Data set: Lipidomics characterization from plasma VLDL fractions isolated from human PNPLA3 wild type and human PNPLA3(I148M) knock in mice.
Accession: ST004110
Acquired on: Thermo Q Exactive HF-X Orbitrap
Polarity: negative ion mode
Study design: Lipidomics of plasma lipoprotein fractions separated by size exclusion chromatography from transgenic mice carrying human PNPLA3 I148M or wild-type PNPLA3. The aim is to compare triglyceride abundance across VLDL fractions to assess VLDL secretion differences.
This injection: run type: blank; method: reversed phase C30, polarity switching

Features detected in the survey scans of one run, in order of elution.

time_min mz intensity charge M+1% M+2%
5.94 668.8421 6.8e4 - - -
5.99 576.8824 7.6e4 - - -
6.00 378.9192 9.7e4 - - -
6.00 313.0788 8.9e4 - - -
6.00 359.9030 6.9e4 - - -
6.02 655.1605 8.5e4 - - -
6.02 548.8827 7.6e4 - - -
6.02 632.8833 6.2e4 - - -
6.03 352.8543 7.5e4 - - -
6.03 326.9037 7.3e4 - - -
6.06 744.0494 1.0e5 - - -
6.08 636.8777 6.8e4 - - -
6.09 725.1244 1.8e5 1 54 58
6.09 734.0201 1.1e5 1 61 96
6.09 226.9656 8.5e4 - - -
6.09 793.1109 7.8e4 - - -
6.09 245.9890 7.4e4 - - -
6.11 699.1244 1.0e5 - - -
6.11 746.0464 9.0e4 - - -
6.11 356.8882 8.1e4 - - -
6.11 480.9610 6.7e4 - - -
6.13 248.8299 9.5e4 - - -
6.13 230.9561 8.4e4 - - -
6.13 560.8516 6.7e4 - - -
6.15 632.8830 6.0e4 - - -
6.18 249.1207 8.6e4 - - -
6.18 204.9566 7.2e4 - - -
6.19 542.8535 7.3e4 - - -
6.21 576.8829 8.3e4 - - -
6.22 247.7950 8.5e4 - - -
6.24 203.0601 7.4e4 - - -
6.27 224.9402 1.2e5 - - -
6.27 258.9166 1.0e5 - - -
6.27 540.9236 7.1e4 - - -
6.28 1265.9821 6.7e4 - - -
6.30 248.7759 6.0e4 - - -
6.31 838.9484 8.6e4 - - -
6.33 209.9266 7.8e4 - - -
6.36 242.1766 7.5e4 - - -
6.39 224.9377 1.5e5 - - -
